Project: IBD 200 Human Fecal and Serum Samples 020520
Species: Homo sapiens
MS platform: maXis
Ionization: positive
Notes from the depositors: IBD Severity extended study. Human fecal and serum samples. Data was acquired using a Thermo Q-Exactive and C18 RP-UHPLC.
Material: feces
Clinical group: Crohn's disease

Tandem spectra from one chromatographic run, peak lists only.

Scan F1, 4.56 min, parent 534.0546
73.0273 : 1014; 80.0528 : 1235; 89.0577 : 6626; 102.0655 : 2502; 124.0771 : 2094; 131.0585 : 438; 133.0830 : 10000; 137.0600 : 511; 144.0739 : 5088; 146.0906 : 1517; 155.0948 : 749; 166.0858 : 3628; 168.1046 : 707; 175.0874 : 520; 177.1082 : 4995; 188.0991 : 2825; 190.1164 : 660; 210.1126 : 2169; 221.1330 : 1757; 232.1239 : 1272; 254.1363 : 1224; 265.1577 : 881; 393.1994 : 470; 437.2278 : 844; 481.2537 : 425; 525.2759 : 658; 532.2823 : 1534; 532.5314 : 1581

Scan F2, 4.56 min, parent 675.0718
87.0419 : 564; 89.0572 : 4470; 117.0858 : 525; 124.0785 : 3342; 131.0668 : 607; 133.0829 : 10000; 134.0861 : 685; 144.0748 : 3342; 146.0908 : 1074; 155.0960 : 2747; 161.1132 : 758; 166.0875 : 3130; 175.0917 : 889; 177.1085 : 5918; 188.0985 : 2245; 199.1206 : 1589; 210.1132 : 1919; 221.1348 : 2866; 232.1249 : 972; 235.7868 : 428; 243.1462 : 880; 254.1387 : 986; 265.1591 : 1006; 298.1605 : 500; 437.2260 : 637; 481.2533 : 651; 672.6946 : 1069; 673.0344 : 602

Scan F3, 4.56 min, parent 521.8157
73.0268 : 1754; 80.0527 : 1412; 87.0421 : 1113; 89.0579 : 7061; 90.0611 : 403; 102.0651 : 4121; 111.0702 : 471; 117.0889 : 559; 124.0779 : 4148; 133.0828 : 10000; 134.0853 : 573; 144.0733 : 1553; 146.0901 : 1493; 155.0952 : 1176; 166.0858 : 1157; 168.1012 : 436; 177.1087 : 3884; 178.1113 : 553; 188.0988 : 828; 210.1126 : 351; 221.1343 : 1177; 254.1360 : 348; 437.2307 : 354

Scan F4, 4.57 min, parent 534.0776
73.0277 : 1851; 80.0533 : 2023; 87.0430 : 1387; 89.0585 : 7490; 90.0618 : 453; 102.0662 : 4868; 111.0718 : 676; 117.0892 : 357; 124.0792 : 4336; 131.0682 : 468; 133.0843 : 10000; 134.0872 : 553; 144.0750 : 1567; 146.0922 : 1809; 155.0967 : 1721; 166.0887 : 1414; 168.1042 : 661; 175.0917 : 430; 177.1102 : 5078; 178.1123 : 334; 188.1011 : 897; 199.1237 : 520; 210.1142 : 453; 221.1371 : 1229; 232.1284 : 436; 525.2831 : 351; 532.2851 : 679; 532.5405 : 358

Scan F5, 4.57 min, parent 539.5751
73.0279 : 937; 80.0536 : 1388; 87.0432 : 782; 89.0584 : 6890; 102.0665 : 3643; 117.0894 : 553; 124.0785 : 3579; 131.0692 : 536; 133.0842 : 10000; 134.0879 : 740; 137.0612 : 469; 144.0747 : 4270; 146.0918 : 2051; 155.0967 : 1254; 166.0882 : 3596; 168.1051 : 667; 177.1101 : 5713; 188.1016 : 1937; 190.1181 : 519; 210.1148 : 978; 221.1358 : 2103; 232.1274 : 932; 254.1416 : 732; 265.1586 : 579; 349.1827 : 574; 393.2088 : 546; 437.2318 : 940; 525.2855 : 490

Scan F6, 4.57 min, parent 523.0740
73.0284 : 662; 80.0535 : 2125; 87.0432 : 805; 89.0584 : 5239; 102.0660 : 3577; 117.0897 : 436; 124.0802 : 4016; 131.0682 : 416; 133.0841 : 10000; 134.0865 : 790; 137.0612 : 345; 144.0754 : 1191; 146.0933 : 1412; 155.0979 : 1869; 166.0882 : 1526; 168.1036 : 526; 175.0917 : 462; 177.1105 : 5161; 188.1008 : 1356; 199.1230 : 457; 210.1160 : 340; 221.1356 : 1262; 232.1253 : 401; 265.1612 : 380; 481.2565 : 328

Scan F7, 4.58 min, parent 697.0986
73.0282 : 513; 80.0541 : 458; 87.0430 : 826; 89.0588 : 5542; 102.0659 : 1495; 111.0717 : 416; 117.0891 : 677; 124.0805 : 2566; 131.0694 : 810; 133.0840 : 10000; 134.0876 : 524; 144.0751 : 1548; 146.0908 : 1958; 155.0979 : 2441; 166.0875 : 1936; 168.1059 : 1171; 175.0946 : 727; 177.1107 : 5146; 188.1013 : 1764; 190.1177 : 996; 199.1215 : 1750; 210.1134 : 977; 221.1362 : 3149; 232.1279 : 907; 235.7892 : 471; 254.1433 : 458; 265.1676 : 533; 353.2121 : 410

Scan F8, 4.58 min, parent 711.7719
80.0539 : 613; 87.0431 : 801; 89.0584 : 4822; 102.0659 : 2081; 117.0905 : 837; 124.0785 : 2377; 131.0687 : 499; 133.0845 : 10000; 134.0883 : 1006; 144.0754 : 1284; 146.0912 : 1757; 155.0977 : 2810; 166.0876 : 1268; 168.1054 : 657; 177.1098 : 6841; 178.1153 : 643; 188.1006 : 1650; 190.1181 : 515; 199.1218 : 1289; 210.1159 : 517; 219.1219 : 592; 221.1362 : 3660; 232.1268 : 1207; 243.1508 : 1135; 254.1420 : 874; 265.1619 : 1111; 276.1520 : 732; 353.2122 : 524

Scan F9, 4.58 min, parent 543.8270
73.0276 : 928; 80.0534 : 1135; 87.0427 : 858; 89.0587 : 6484; 102.0658 : 3513; 111.0712 : 530; 124.0792 : 4041; 131.0680 : 461; 133.0839 : 10000; 134.0876 : 576; 144.0750 : 1873; 146.0918 : 2026; 155.0965 : 1499; 166.0882 : 1366; 168.1041 : 639; 175.0935 : 313; 177.1103 : 4321; 178.1134 : 463; 188.1010 : 1283; 199.1224 : 338; 210.1141 : 625; 221.1355 : 1027; 232.1270 : 554; 254.1404 : 360; 265.1616 : 430; 437.2322 : 368

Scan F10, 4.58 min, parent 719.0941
87.0423 : 845; 89.0585 : 3889; 102.0666 : 1313; 113.0561 : 629; 124.0791 : 2073; 131.0677 : 704; 133.0840 : 10000; 134.0878 : 654; 144.0747 : 3396; 155.0967 : 2133; 166.0883 : 4468; 168.1077 : 951; 175.0927 : 1132; 177.1105 : 6816; 178.1143 : 724; 188.1008 : 4814; 199.1197 : 1907; 210.1155 : 2627; 221.1368 : 3054; 232.1291 : 1816; 243.1467 : 830; 250.7997 : 734; 254.1416 : 1071; 265.1605 : 1615; 276.1535 : 1031; 309.1840 : 815; 507.2717 : 684; 717.0656 : 1011

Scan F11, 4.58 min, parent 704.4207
87.0421 : 1038; 89.0585 : 6870; 117.0881 : 837; 124.0776 : 1790; 133.0837 : 10000; 134.0878 : 1246; 144.0763 : 3572; 146.0925 : 887; 155.0985 : 1038; 161.1169 : 873; 166.0882 : 4502; 175.0960 : 1389; 177.1100 : 6343; 188.1019 : 3372; 199.1205 : 1382; 210.1154 : 2778; 219.1208 : 895; 221.1367 : 2690; 223.1205 : 873; 232.1287 : 4473; 243.1479 : 909; 254.1369 : 1660; 265.1633 : 1038; 276.1526 : 802; 277.1543 : 787; 309.1867 : 1188; 349.1742 : 816; 644.0085 : 3486

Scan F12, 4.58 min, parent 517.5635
73.0280 : 1785; 80.0533 : 839; 89.0588 : 5264; 90.0608 : 437; 102.0669 : 3730; 117.0883 : 396; 122.0636 : 551; 124.0802 : 1626; 131.0715 : 756; 133.0845 : 10000; 134.0892 : 612; 137.0581 : 334; 142.0868 : 432; 144.0748 : 1836; 146.0917 : 1836; 155.0978 : 880; 166.0873 : 2094; 168.1103 : 329; 177.1106 : 3713; 179.1162 : 365; 188.1025 : 921; 210.1149 : 1255; 221.1355 : 1482; 232.1292 : 1152; 265.1633 : 483; 349.1777 : 494; 393.2070 : 525; 507.2768 : 375

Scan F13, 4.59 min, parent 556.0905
73.0282 : 1320; 73.0640 : 329; 80.0540 : 1703; 87.0436 : 1063; 89.0592 : 6245; 102.0669 : 3298; 111.0719 : 366; 117.0907 : 389; 124.0794 : 3469; 131.0688 : 663; 133.0850 : 10000; 134.0882 : 710; 144.0757 : 1571; 146.0925 : 1757; 155.0983 : 1339; 166.0896 : 1387; 168.1057 : 644; 175.0950 : 409; 177.1113 : 4802; 178.1138 : 373; 188.1023 : 1077; 199.1235 : 548; 210.1156 : 524; 221.1369 : 1013; 232.1295 : 491; 265.1642 : 393; 554.3046 : 395; 554.5532 : 640

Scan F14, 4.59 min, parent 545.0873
73.0279 : 1106; 80.0536 : 1471; 87.0437 : 997; 89.0590 : 6733; 102.0668 : 4028; 111.0725 : 371; 117.0903 : 457; 124.0798 : 4209; 131.0694 : 821; 133.0850 : 10000; 134.0889 : 515; 144.0752 : 1483; 146.0921 : 1587; 155.0988 : 1423; 166.0893 : 1214; 168.1076 : 473; 175.0936 : 448; 177.1106 : 3909; 178.1145 : 326; 188.1017 : 784; 210.1149 : 592; 221.1376 : 958; 265.1618 : 327; 543.2940 : 338

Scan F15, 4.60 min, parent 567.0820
73.0285 : 800; 80.0541 : 953; 87.0433 : 854; 89.0594 : 6978; 102.0668 : 2954; 117.0903 : 768; 124.0799 : 3411; 131.0691 : 671; 133.0852 : 10000; 134.0893 : 682; 144.0765 : 3796; 146.0919 : 1572; 155.0983 : 1506; 166.0891 : 3020; 168.1061 : 729; 177.1111 : 5801; 188.1024 : 1771; 190.1198 : 544; 199.1236 : 583; 210.1155 : 1444; 221.1379 : 1722; 232.1282 : 1039; 254.1439 : 624; 265.1644 : 563; 393.2085 : 554; 525.2883 : 712; 565.3104 : 1101; 565.5591 : 990

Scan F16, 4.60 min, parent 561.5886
73.0285 : 760; 80.0543 : 1016; 87.0433 : 977; 89.0592 : 5864; 102.0666 : 2991; 111.0717 : 424; 117.0907 : 427; 124.0797 : 3433; 133.0852 : 10000; 144.0760 : 3218; 146.0930 : 1807; 155.0978 : 1748; 166.0890 : 3491; 168.1069 : 913; 175.0928 : 778; 177.1113 : 5376; 178.1147 : 438; 188.1025 : 2046; 199.1247 : 638; 210.1157 : 1810; 221.1375 : 2064; 232.1283 : 1302; 254.1401 : 875; 265.1625 : 551; 393.2085 : 572; 437.2403 : 698; 481.2618 : 423; 525.2856 : 540

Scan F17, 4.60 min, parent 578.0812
80.0540 : 632; 89.0590 : 5966; 102.0665 : 1655; 124.0801 : 1785; 133.0852 : 10000; 144.0761 : 5231; 146.0918 : 924; 155.0973 : 1076; 166.0893 : 5688; 177.1109 : 6056; 188.1023 : 4322; 210.1161 : 3497; 221.1383 : 2337; 232.1286 : 2478; 254.1404 : 1960; 265.1630 : 619; 419.2252 : 591; 437.2371 : 584; 481.2604 : 606; 569.3123 : 848; 576.3157 : 2538; 576.5664 : 2635

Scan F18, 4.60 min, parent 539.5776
73.0277 : 894; 73.0650 : 513; 80.0540 : 1421; 87.0434 : 710; 89.0594 : 6357; 102.0669 : 2727; 122.0625 : 505; 124.0795 : 3630; 131.0671 : 949; 133.0850 : 10000; 144.0763 : 2659; 146.0917 : 1221; 155.0987 : 1564; 166.0891 : 3330; 168.1063 : 730; 175.0928 : 894; 177.1119 : 3953; 178.1138 : 595; 188.1012 : 1948; 190.1194 : 993; 210.1147 : 999; 221.1369 : 1805; 232.1275 : 971; 254.1393 : 653; 265.1648 : 648; 349.1832 : 546; 393.2088 : 617; 525.2841 : 540

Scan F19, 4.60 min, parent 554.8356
73.0283 : 1279; 80.0538 : 1440; 87.0437 : 745; 89.0590 : 6230; 102.0665 : 3296; 111.0731 : 396; 117.0896 : 339; 124.0798 : 4607; 131.0685 : 422; 133.0851 : 10000; 134.0879 : 560; 144.0754 : 1392; 146.0930 : 1509; 155.0979 : 1750; 166.0901 : 1366; 168.1060 : 667; 177.1111 : 4592; 178.1136 : 580; 188.1016 : 1049; 190.1194 : 369; 199.1254 : 512; 210.1156 : 818; 221.1366 : 1219; 232.1291 : 317; 243.1513 : 315; 254.1444 : 318; 265.1661 : 323; 393.2112 : 315

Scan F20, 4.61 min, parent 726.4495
80.0537 : 821; 87.0421 : 950; 89.0585 : 2844; 102.0676 : 1168; 113.0589 : 368; 117.0910 : 482; 124.0806 : 1675; 133.0847 : 10000; 134.0879 : 521; 144.0752 : 900; 146.0915 : 628; 155.0984 : 1810; 166.0878 : 1692; 168.1038 : 618; 175.0966 : 635; 177.0778 : 389; 177.1110 : 7153; 188.1028 : 1304; 199.1234 : 1814; 210.1153 : 971; 219.1169 : 364; 221.1377 : 2607; 222.1387 : 400; 232.1301 : 564; 243.1169 : 543; 243.1522 : 375; 265.1615 : 775; 276.1555 : 450

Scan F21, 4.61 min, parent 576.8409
73.0276 : 682; 80.0539 : 862; 87.0435 : 713; 89.0590 : 4983; 102.0669 : 2632; 124.0796 : 2939; 131.0689 : 561; 133.0849 : 10000; 134.0882 : 498; 144.0759 : 3372; 146.0931 : 1702; 155.0980 : 1398; 166.0890 : 2400; 168.1053 : 630; 175.0912 : 555; 177.1114 : 4075; 178.1144 : 465; 188.1022 : 1954; 190.1191 : 445; 199.1232 : 680; 210.1157 : 1368; 221.1376 : 1282; 232.1279 : 1276; 254.1425 : 600; 265.1645 : 394; 276.1540 : 351; 393.2109 : 341; 437.2363 : 383

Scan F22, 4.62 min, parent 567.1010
73.0282 : 950; 80.0540 : 1318; 87.0431 : 859; 89.0594 : 5059; 102.0667 : 3027; 117.0906 : 453; 124.0795 : 3972; 131.0685 : 671; 133.0851 : 10000; 134.0882 : 366; 144.0764 : 1686; 146.0931 : 1903; 155.0982 : 1969; 166.0890 : 1969; 168.1067 : 1122; 175.0942 : 440; 177.1114 : 4465; 178.1137 : 362; 188.1024 : 1279; 199.1232 : 668; 210.1169 : 508; 221.1370 : 1329; 232.1304 : 348; 254.1410 : 333; 265.1638 : 430; 565.3024 : 397

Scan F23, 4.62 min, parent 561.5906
73.0281 : 633; 80.0543 : 1178; 87.0429 : 1178; 89.0593 : 6636; 102.0668 : 3389; 124.0796 : 4192; 131.0699 : 1002; 133.0851 : 10000; 134.0871 : 813; 137.0619 : 945; 144.0753 : 3127; 146.0933 : 3159; 155.0967 : 1266; 166.0887 : 2874; 168.1058 : 805; 175.0930 : 834; 177.1108 : 4758; 188.1020 : 2371; 190.1185 : 606; 199.1231 : 478; 210.1154 : 1304; 221.1370 : 1821; 232.1292 : 1409; 254.1386 : 606; 265.1592 : 551; 309.1880 : 541; 393.2163 : 694; 437.2357 : 784

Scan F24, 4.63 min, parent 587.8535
73.0281 : 1022; 80.0539 : 1331; 87.0441 : 1050; 89.0591 : 6123; 90.0621 : 368; 102.0670 : 3357; 111.0726 : 312; 117.0906 : 567; 124.0800 : 3938; 131.0695 : 512; 133.0852 : 10000; 134.0886 : 673; 144.0759 : 1802; 146.0927 : 2073; 155.0982 : 2054; 166.0895 : 1239; 168.1057 : 799; 175.0961 : 526; 177.1114 : 5181; 178.1147 : 369; 188.1033 : 1049; 190.1187 : 386; 199.1239 : 790; 210.1161 : 648; 221.1376 : 1406; 232.1281 : 626; 254.1415 : 488; 265.1624 : 484

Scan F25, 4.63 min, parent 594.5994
73.0281 : 730; 80.0539 : 1422; 87.0437 : 970; 89.0593 : 6758; 102.0665 : 2424; 124.0798 : 3452; 131.0700 : 529; 133.0853 : 10000; 134.0885 : 589; 144.0758 : 3826; 146.0929 : 2029; 155.0983 : 1220; 166.0894 : 3215; 168.1060 : 927; 175.0939 : 470; 177.1113 : 6060; 178.1142 : 541; 188.1026 : 2563; 199.1241 : 720; 210.1150 : 1460; 221.1374 : 1818; 232.1275 : 1602; 254.1409 : 815; 265.1626 : 579; 309.1913 : 445; 393.2104 : 633; 437.2390 : 501; 525.2890 : 494

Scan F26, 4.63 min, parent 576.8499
73.0284 : 861; 80.0537 : 1283; 87.0439 : 1183; 89.0592 : 6333; 90.0631 : 346; 102.0670 : 4050; 111.0727 : 372; 117.0903 : 588; 124.0801 : 3921; 131.0688 : 668; 133.0850 : 10000; 134.0891 : 651; 144.0758 : 1799; 146.0931 : 2401; 155.0980 : 1993; 166.0895 : 1616; 168.1057 : 606; 175.0945 : 562; 177.1113 : 4697; 178.1155 : 455; 188.1025 : 1224; 199.1251 : 430; 210.1143 : 564; 221.1367 : 954; 232.1265 : 449; 254.1423 : 326; 265.1632 : 445; 481.2597 : 341

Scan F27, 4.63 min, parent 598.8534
73.0277 : 641; 80.0538 : 1353; 87.0433 : 1262; 89.0593 : 5747; 102.0671 : 2328; 124.0799 : 3562; 131.0694 : 505; 133.0853 : 10000; 134.0882 : 500; 144.0762 : 2688; 146.0928 : 2028; 155.0981 : 1991; 166.0891 : 2382; 168.1055 : 867; 175.0951 : 572; 177.1116 : 6235; 178.1139 : 493; 188.1018 : 1689; 190.1177 : 413; 199.1236 : 596; 210.1158 : 1201; 221.1370 : 1907; 232.1281 : 818; 254.1431 : 766; 265.1636 : 608; 276.1539 : 394; 309.1886 : 378; 437.2348 : 301

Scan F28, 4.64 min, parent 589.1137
73.0281 : 685; 80.0539 : 1868; 87.0428 : 942; 89.0590 : 5630; 102.0667 : 3811; 111.0715 : 563; 117.0894 : 492; 124.0796 : 4719; 131.0680 : 727; 133.0850 : 10000; 134.0884 : 729; 144.0763 : 1951; 146.0929 : 2590; 155.0981 : 1910; 166.0887 : 1616; 168.1058 : 869; 175.0936 : 573; 177.1113 : 5913; 178.1164 : 388; 188.1020 : 1503; 190.1192 : 346; 199.1231 : 728; 210.1158 : 860; 221.1383 : 1610; 232.1287 : 734; 254.1433 : 497; 265.1639 : 558; 587.5756 : 335

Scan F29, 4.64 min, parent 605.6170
73.0278 : 619; 80.0537 : 831; 87.0439 : 1137; 89.0591 : 5283; 102.0671 : 2311; 117.0901 : 419; 124.0797 : 3035; 131.0696 : 524; 133.0851 : 10000; 134.0878 : 566; 144.0758 : 3228; 146.0931 : 1870; 155.0984 : 1395; 166.0892 : 3257; 168.1060 : 539; 175.0941 : 608; 177.1113 : 5171; 188.1028 : 2162; 190.1183 : 468; 191.7677 : 385; 199.1240 : 737; 210.1152 : 1357; 221.1364 : 1719; 232.1283 : 1215; 254.1418 : 793; 265.1631 : 487; 276.1544 : 418; 303.1683 : 369

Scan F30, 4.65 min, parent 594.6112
73.0275 : 608; 80.0536 : 1144; 87.0433 : 845; 89.0595 : 4900; 102.0668 : 3528; 117.0902 : 505; 124.0794 : 3916; 131.0688 : 660; 133.0851 : 10000; 134.0886 : 566; 144.0756 : 3230; 146.0930 : 1655; 155.0980 : 1567; 166.0889 : 3186; 168.1062 : 742; 175.0950 : 690; 177.1114 : 6099; 188.1022 : 3145; 190.1193 : 866; 199.1244 : 605; 210.1151 : 1667; 221.1374 : 1761; 232.1295 : 1422; 254.1406 : 844; 265.1616 : 457; 276.1519 : 417; 393.2089 : 472; 525.2856 : 599

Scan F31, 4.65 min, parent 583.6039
73.0283 : 755; 80.0538 : 1155; 87.0448 : 739; 89.0591 : 6919; 90.0628 : 487; 102.0665 : 2732; 117.0903 : 560; 124.0798 : 4097; 131.0699 : 597; 133.0850 : 10000; 144.0757 : 3503; 146.0933 : 1890; 155.0975 : 1904; 166.0892 : 2881; 168.1053 : 867; 177.1116 : 5254; 188.1022 : 2009; 192.1010 : 455; 199.1254 : 1034; 210.1160 : 1281; 221.1372 : 1484; 232.1281 : 1383; 254.1408 : 555; 265.1607 : 717; 393.2087 : 472; 437.2306 : 588; 481.2613 : 522; 569.3163 : 448

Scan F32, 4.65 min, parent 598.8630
73.0278 : 1247; 80.0541 : 1262; 87.0434 : 969; 89.0589 : 6143; 102.0666 : 3743; 111.0726 : 417; 117.0906 : 577; 124.0798 : 4270; 131.0691 : 629; 133.0851 : 10000; 134.0876 : 781; 144.0765 : 1807; 146.0929 : 2649; 155.0978 : 2195; 166.0894 : 1924; 168.1055 : 940; 175.0949 : 671; 177.1112 : 5708; 178.1149 : 358; 188.1021 : 1670; 190.1202 : 315; 199.1236 : 809; 210.1158 : 660; 221.1378 : 1809; 232.1284 : 497; 254.1409 : 316; 265.1620 : 566; 309.1889 : 327

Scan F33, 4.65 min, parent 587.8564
73.0286 : 500; 80.0542 : 1619; 87.0434 : 1046; 89.0590 : 5376; 102.0668 : 2979; 124.0800 : 3877; 131.0708 : 359; 133.0849 : 10000; 134.0861 : 423; 144.0760 : 1635; 146.0926 : 2302; 155.0986 : 1731; 166.0889 : 1224; 168.1069 : 648; 175.0949 : 514; 177.1115 : 4858; 178.1128 : 372; 188.1026 : 937; 199.1236 : 597; 210.1153 : 612; 221.1376 : 1119; 232.1275 : 839; 243.1485 : 316; 254.1438 : 657; 265.1630 : 380

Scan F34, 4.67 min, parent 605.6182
73.0291 : 838; 80.0547 : 1112; 87.0447 : 1215; 89.0604 : 6094; 90.0644 : 496; 102.0684 : 3936; 117.0913 : 667; 124.0818 : 3552; 133.0872 : 10000; 134.0901 : 599; 144.0787 : 3523; 146.0954 : 2888; 155.1008 : 1881; 166.0921 : 3513; 168.1088 : 806; 175.0999 : 823; 177.1145 : 6328; 188.1055 : 1953; 199.1266 : 570; 210.1183 : 1172; 221.1405 : 1868; 232.1313 : 1213; 243.1557 : 481; 254.1469 : 968; 265.1683 : 576; 303.1745 : 1304; 393.2147 : 530; 481.2709 : 547

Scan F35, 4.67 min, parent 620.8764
73.0287 : 728; 80.0551 : 1385; 87.0451 : 996; 89.0605 : 4912; 102.0685 : 3521; 117.0918 : 520; 124.0816 : 4709; 131.0707 : 710; 133.0871 : 10000; 134.0908 : 531; 144.0776 : 1730; 146.0958 : 2015; 155.1006 : 2117; 166.0917 : 1334; 168.1078 : 776; 175.0980 : 820; 177.1142 : 6045; 178.1179 : 420; 188.1056 : 1125; 190.1213 : 472; 199.1266 : 810; 210.1190 : 969; 219.1212 : 354; 221.1416 : 2054; 232.1322 : 920; 254.1429 : 456; 265.1673 : 750; 540.0123 : 655

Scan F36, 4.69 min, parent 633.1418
73.0309 : 552; 80.0562 : 1359; 87.0454 : 1621; 89.0618 : 5840; 102.0697 : 3774; 113.0623 : 379; 117.0944 : 451; 124.0835 : 3730; 131.0731 : 753; 133.0888 : 10000; 134.0919 : 676; 144.0803 : 1696; 146.0971 : 1853; 155.1032 : 1992; 166.0935 : 1381; 168.1106 : 936; 175.1007 : 867; 177.1164 : 5591; 178.1206 : 554; 188.1072 : 1354; 199.1297 : 814; 210.1211 : 789; 221.1440 : 1501; 232.1355 : 418; 254.1516 : 491; 265.1705 : 576

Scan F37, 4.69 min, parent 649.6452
73.0300 : 493; 80.0566 : 1118; 87.0458 : 804; 89.0619 : 5396; 102.0701 : 2418; 113.0627 : 415; 117.0937 : 744; 124.0837 : 2871; 131.0726 : 567; 133.0888 : 10000; 144.0804 : 3059; 146.0974 : 2075; 155.1022 : 1732; 166.0942 : 3152; 168.1114 : 1027; 175.0992 : 711; 177.1165 : 5796; 188.1077 : 2375; 190.1252 : 581; 191.7717 : 403; 199.1292 : 1045; 210.1208 : 1763; 221.1440 : 2349; 232.1353 : 1437; 243.1569 : 464; 254.1488 : 848; 265.1709 : 623; 309.1981 : 521

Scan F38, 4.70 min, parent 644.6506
73.0301 : 575; 80.0564 : 980; 87.0456 : 980; 89.0618 : 5005; 102.0701 : 2429; 117.0940 : 523; 124.0833 : 3306; 131.0729 : 468; 133.0888 : 10000; 134.0921 : 511; 144.0802 : 1614; 146.0976 : 2229; 155.1024 : 2053; 166.0943 : 1448; 168.1113 : 1113; 175.0981 : 520; 177.1163 : 5317; 178.1189 : 426; 188.1082 : 1142; 190.1255 : 376; 199.1303 : 861; 210.1211 : 809; 221.1437 : 2085; 232.1346 : 377; 243.1569 : 321; 254.1492 : 412; 265.1708 : 455; 309.1975 : 364

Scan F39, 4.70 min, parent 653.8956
73.0305 : 444; 80.0563 : 1273; 87.0465 : 792; 89.0618 : 5371; 102.0698 : 3096; 111.0751 : 359; 117.0934 : 522; 124.0834 : 3914; 131.0723 : 737; 133.0888 : 10000; 134.0918 : 519; 144.0798 : 1014; 146.0976 : 2227; 155.1024 : 2235; 166.0943 : 1356; 168.1114 : 922; 175.1008 : 665; 177.1167 : 6450; 178.1199 : 388; 188.1082 : 1016; 190.1244 : 482; 199.1299 : 1093; 210.1218 : 708; 221.1443 : 1903; 232.1349 : 681; 243.1575 : 476; 254.1490 : 715; 265.1709 : 647

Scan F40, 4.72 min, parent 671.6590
73.0656 : 464; 80.0559 : 1060; 87.0455 : 733; 89.0610 : 4858; 102.0693 : 2437; 117.0920 : 813; 124.0828 : 2739; 131.0732 : 618; 133.0880 : 10000; 144.0797 : 2683; 146.0959 : 1744; 155.1016 : 2010; 166.0932 : 2334; 168.1088 : 1031; 175.0997 : 710; 177.1151 : 6636; 178.1185 : 531; 188.1064 : 2101; 193.1162 : 430; 199.1291 : 1365; 210.1203 : 1774; 221.1423 : 2368; 232.1337 : 1305; 243.1575 : 402; 254.1474 : 764; 265.1694 : 829; 276.1621 : 446; 309.1924 : 472

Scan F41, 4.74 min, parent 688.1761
73.0294 : 421; 80.0554 : 633; 87.0453 : 1024; 89.0609 : 4092; 102.0688 : 2311; 115.0768 : 328; 117.0921 : 514; 124.0822 : 2720; 131.0718 : 610; 133.0877 : 10000; 134.0913 : 569; 144.0793 : 1115; 146.0957 : 2058; 155.1013 : 2404; 166.0923 : 1501; 168.1093 : 970; 175.0987 : 853; 177.1146 : 6768; 178.1178 : 343; 188.1069 : 1085; 190.1217 : 567; 199.1292 : 1298; 210.1198 : 438; 221.1426 : 2361; 232.1324 : 565; 243.1546 : 572; 254.1468 : 643; 265.1696 : 673

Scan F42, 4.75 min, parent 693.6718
80.0554 : 867; 87.0453 : 1296; 89.0606 : 4226; 102.0689 : 2394; 117.0928 : 730; 124.0825 : 3354; 131.0719 : 676; 133.0881 : 10000; 134.0910 : 532; 144.0786 : 2488; 146.0948 : 1980; 155.1013 : 2739; 166.0927 : 3174; 168.1092 : 1117; 175.0971 : 607; 177.1154 : 5479; 178.1193 : 538; 188.1056 : 2576; 190.1207 : 616; 199.1282 : 1552; 210.1204 : 1261; 219.1227 : 434; 221.1423 : 2412; 232.1318 : 1326; 254.1475 : 915; 265.1672 : 890; 276.1584 : 500; 309.1936 : 404

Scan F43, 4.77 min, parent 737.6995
80.0575 : 653; 87.0476 : 1224; 89.0631 : 4885; 102.0713 : 2059; 117.0952 : 1048; 124.0852 : 2703; 131.0746 : 722; 133.0910 : 10000; 134.0941 : 529; 144.0821 : 2302; 146.0993 : 2651; 155.1054 : 2177; 166.0965 : 2484; 168.1126 : 1053; 175.1014 : 839; 177.1190 : 7002; 188.1107 : 2059; 190.1274 : 540; 199.1331 : 1422; 210.1245 : 1774; 212.1408 : 498; 221.1474 : 2737; 232.1391 : 1575; 243.1609 : 842; 254.1532 : 1273; 265.1746 : 1448; 276.1667 : 623; 309.2015 : 746

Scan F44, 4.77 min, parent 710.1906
73.0317 : 414; 80.0575 : 529; 87.0470 : 974; 89.0630 : 3877; 102.0719 : 2113; 117.0958 : 721; 124.0854 : 2639; 131.0750 : 838; 133.0907 : 10000; 134.0951 : 471; 144.0824 : 1555; 146.0992 : 2532; 155.1048 : 2146; 166.0966 : 999; 168.1132 : 1039; 175.1029 : 485; 177.1188 : 5884; 188.1099 : 1011; 190.1274 : 498; 199.1328 : 1676; 210.1248 : 825; 219.1321 : 465; 221.1468 : 2457; 232.1399 : 719; 243.1602 : 698; 254.1531 : 391; 265.1753 : 1168; 309.2011 : 797

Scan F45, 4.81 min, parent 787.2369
87.0437 : 989; 89.0592 : 4094; 102.0667 : 1754; 117.0908 : 1071; 124.0802 : 2583; 131.0696 : 729; 133.0852 : 10000; 134.0894 : 582; 144.0759 : 1053; 146.0930 : 1892; 155.0985 : 2141; 166.0887 : 1296; 168.1056 : 1334; 175.0950 : 833; 177.1114 : 7466; 188.1025 : 1235; 190.1187 : 757; 199.1241 : 2136; 210.1160 : 1103; 212.1316 : 553; 219.1217 : 546; 221.1382 : 3472; 232.1286 : 769; 243.1503 : 1371; 254.1409 : 565; 265.1635 : 1567; 309.1897 : 914; 353.2153 : 698

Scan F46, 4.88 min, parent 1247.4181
89.0572 : 3210; 118.0829 : 2009; 131.0680 : 2376; 133.0815 : 10000; 177.1080 : 4753; 210.1118 : 2034; 221.1336 : 4949; 243.1456 : 2181; 265.1591 : 2451; 298.1566 : 1985; 309.1830 : 4654; 351.1835 : 1886; 397.2280 : 3773; 441.2546 : 2353; 529.3028 : 1936; 617.3533 : 2695; 748.9297 : 1715; 882.5128 : 2058; 965.5026 : 1397; 1242.9628 : 1421; 1244.0234 : 1642; 1245.0255 : 2720; 1245.3529 : 5685; 1245.7003 : 5514

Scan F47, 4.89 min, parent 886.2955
87.0411 : 1370; 89.0567 : 3689; 102.0641 : 1103; 117.0869 : 1328; 124.0768 : 1682; 131.0654 : 786; 133.0814 : 10000; 144.0722 : 898; 146.0894 : 2133; 155.0947 : 1472; 161.1121 : 749; 166.0842 : 1418; 168.1020 : 1710; 175.0898 : 1002; 177.1068 : 7334; 188.0968 : 1704; 190.1131 : 1357; 199.1197 : 1936; 210.1102 : 1026; 212.1246 : 754; 219.1170 : 853; 221.1322 : 4233; 243.1458 : 1715; 254.1341 : 1105; 265.1569 : 2301; 276.1456 : 834; 309.1825 : 1593; 353.2078 : 818

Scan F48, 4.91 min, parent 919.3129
87.0405 : 935; 89.0554 : 4473; 117.0860 : 1288; 124.0749 : 1243; 131.0629 : 1083; 133.0797 : 10000; 144.0690 : 1383; 146.0856 : 1209; 155.0917 : 1959; 161.1105 : 932; 166.0831 : 1232; 168.0983 : 1522; 175.0872 : 1206; 177.1031 : 8555; 188.0946 : 1769; 190.1103 : 1128; 199.1153 : 2671; 210.1053 : 921; 212.1246 : 988; 221.1274 : 3931; 232.1192 : 1511; 243.1386 : 2150; 254.1308 : 1041; 265.1507 : 2228; 276.1432 : 983; 309.1727 : 1511; 353.2013 : 912; 441.2430 : 868

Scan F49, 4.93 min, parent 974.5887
89.0563 : 3433; 117.0844 : 2246; 124.0714 : 1058; 131.0634 : 1481; 133.0800 : 10000; 146.0873 : 1631; 155.0919 : 1365; 161.1119 : 1959; 166.0823 : 1379; 168.1022 : 2239; 175.0898 : 1208; 177.1044 : 9980; 178.1073 : 1222; 199.1176 : 2607; 210.1054 : 1583; 212.1270 : 1283; 219.1134 : 1181; 221.1291 : 6128; 232.1189 : 1986; 234.1370 : 1078; 243.1419 : 3523; 254.1294 : 1564; 265.1548 : 3364; 287.1663 : 1031; 309.1778 : 2798; 353.2079 : 1194; 397.2270 : 1099; 617.3445 : 1372

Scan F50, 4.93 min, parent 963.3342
87.0395 : 1229; 89.0556 : 4534; 102.0629 : 1805; 113.0554 : 1288; 117.0842 : 1432; 124.0751 : 2279; 133.0801 : 10000; 146.0880 : 5356; 157.0772 : 864; 175.0893 : 1254; 177.1043 : 6875; 188.0959 : 992; 190.1070 : 1780; 199.1204 : 1847; 201.1019 : 1187; 210.1079 : 1204; 212.1221 : 1356; 221.1294 : 6855; 232.1168 : 1492; 243.1418 : 1517; 265.1527 : 4160; 276.1443 : 1509; 287.1668 : 1602; 309.1593 : 1000; 353.1997 : 873; 397.2322 : 983; 441.2538 : 1694; 485.2859 : 958

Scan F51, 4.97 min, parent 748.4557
73.0274 : 796; 80.0532 : 941; 87.0430 : 1458; 89.0586 : 5645; 102.0656 : 3137; 117.0888 : 930; 124.0781 : 3601; 131.0693 : 889; 133.0839 : 10000; 134.0879 : 591; 144.0748 : 2394; 146.0921 : 3005; 155.0965 : 1202; 166.0873 : 2217; 168.1043 : 1348; 175.0922 : 871; 177.1098 : 7715; 178.1139 : 584; 188.1011 : 2310; 199.1227 : 1381; 210.1142 : 1472; 221.1347 : 2119; 232.1268 : 1655; 243.1468 : 627; 254.1389 : 1125; 265.1604 : 1213; 276.1524 : 786; 309.1857 : 701
